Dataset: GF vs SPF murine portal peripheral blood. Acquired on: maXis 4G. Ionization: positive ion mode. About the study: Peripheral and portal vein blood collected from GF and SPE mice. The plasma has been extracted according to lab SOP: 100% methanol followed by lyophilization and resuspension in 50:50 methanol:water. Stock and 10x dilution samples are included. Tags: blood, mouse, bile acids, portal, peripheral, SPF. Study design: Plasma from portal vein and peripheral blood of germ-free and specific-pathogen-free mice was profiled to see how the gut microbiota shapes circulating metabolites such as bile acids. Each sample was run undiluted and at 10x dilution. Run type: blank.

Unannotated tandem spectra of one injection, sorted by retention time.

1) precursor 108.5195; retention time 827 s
          m/z    norm. int.
      78.0005            35
      81.8806             3
      81.9382             3
      86.0070             4
      86.8965             4
      87.0059           100
      87.0663             4
      90.9502             3
      95.0133             6
      96.0108            42
     105.0206             5

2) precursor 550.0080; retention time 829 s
          m/z    norm. int.
     113.9641             8
     115.9612            33
     131.0043             5
     133.9719            15
     250.9122             8
     342.9106             5
     426.7601             4
     433.9448             6
     446.3271             5
     470.9837            12
     477.3841             4
     519.0121            10
     519.5095             5
     520.0065             4
     526.5075            15
     526.9897           100
     527.4890            21
     527.9992            13
     532.4250             4
     537.0074             8
     538.5015             9
     539.4936             5

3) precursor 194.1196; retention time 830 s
          m/z    norm. int.
      90.9502            16
     105.9561            15
     107.9619            14
     125.9895            18
     130.0161            20
     131.0046            30
     133.9669            39
     135.0457           100
     142.0735            19
     148.9623            15
     151.9414            47
     152.9662            19
     164.9863            51
     167.9180            24
     169.9455            24
     169.9695            38
     170.9452            28
     170.9731            56
     176.9078            19
     177.0173            15
     188.9629            19
     194.1204            67

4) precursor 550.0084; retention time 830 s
          m/z    norm. int.
     113.9649            14
     115.9608            54
     133.9707            19
     134.9759             8
     250.9120             7
     333.1589             6
     399.8169             7
     429.9505             6
     433.9568             6
     461.2720             6
     475.3799             7
     488.1745             6
     489.2476             6
     491.2379             6
     509.9904            10
     519.5015             7
     525.9907             8
     526.5078            14
     526.9922           100
     527.4841            21
     527.9925             8
     538.4991             8

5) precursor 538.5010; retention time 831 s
          m/z    norm. int.
     143.9920             9
     250.1090             9
     293.9045            11
     316.8747             9
     321.9296            10
     358.9876            11
     410.2509            15
     435.3419             9
     441.6798            13
     443.9846            12
     454.1262            11
     459.8576            10
     480.4430            11
     480.4804            15
     480.8091             9
     498.4952            90
     498.9958            13
     507.5052           100
     510.5161             9
     516.5036            12
     519.0016            10
     519.5052            11

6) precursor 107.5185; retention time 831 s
          m/z    norm. int.
      77.0022            15
      83.9299            12
      84.0150            49
      86.0082            57
      87.0046            33
      88.9317             8
      89.9064            12
      91.9061            16
      93.0215           100
      95.8675             8
      97.0309            14
     106.0096             5

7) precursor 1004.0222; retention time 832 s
          m/z    norm. int.
      83.0618             5
      84.9607             5
     298.9100             5
     348.7829             7
     352.9715             4
     427.4807             4
     493.3204             5
     501.1085             5
     607.6706             4
     645.3214             4
     681.7639             8
     731.1639             5
     740.0112             4
     818.1818             5
     834.2530             5
     868.6693             5
     922.0075             8
     924.0288             4
     944.0015           100
     944.1191            10
     944.9918            40
     946.0164             9

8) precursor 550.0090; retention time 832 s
          m/z    norm. int.
     113.9627            12
     115.9604            78
     133.9695            33
     149.0139            17
     151.9803            20
     229.9225             9
     245.9306             9
     248.9153            12
     447.3252             7
     470.9931            14
     510.4973             7
     519.0052             9
     519.4995             8
     519.5391             8
     525.4229             7
     525.9921            15
     526.4899            10
     526.9922           100
     527.4905            24
     527.9867            20
     529.4896             7
     538.5092             9

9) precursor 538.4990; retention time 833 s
          m/z    norm. int.
     228.9118            11
     259.7627            10
     344.9388            10
     418.8388            11
     422.0519            12
     430.4410            10
     431.9238            10
     443.8957            10
     446.2815            11
     449.5404            12
     451.3251            11
     454.9295            33
     457.7791            11
     475.7659            12
     489.2844            10
     498.4937            69
     498.9853            10
     499.0183            11
     507.5007           100
     508.0005            14
     516.5013            12
     528.5657            10

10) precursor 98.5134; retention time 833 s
          m/z    norm. int.
      78.0009             9
      79.0029             6
      82.9985             5
      87.0053           100
      88.0060             3
      95.0087             4
      96.0103            42
      97.0108            14

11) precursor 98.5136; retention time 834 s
          m/z    norm. int.
      77.0030             2
      78.0009             8
      81.9621             2
      82.9966             5
      86.0087             7
      87.0054           100
      90.9467             4
      95.0135             5
      96.0107            52
      96.8958             2
      97.0115             4

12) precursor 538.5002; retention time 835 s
          m/z    norm. int.
     244.0263            11
     259.9405            10
     299.9281            12
     345.8629            11
     368.8543            11
     381.0646            11
     404.3489            12
     413.9272            11
     433.9642            18
     444.0961            11
     475.7463            13
     482.8061            12
     487.2900            20
     495.4751            10
     498.4895            28
     499.0036            14
     507.4962           100
     507.9673            11
     508.0053            16
     510.5094            11
     516.4941            12
     524.7918            11
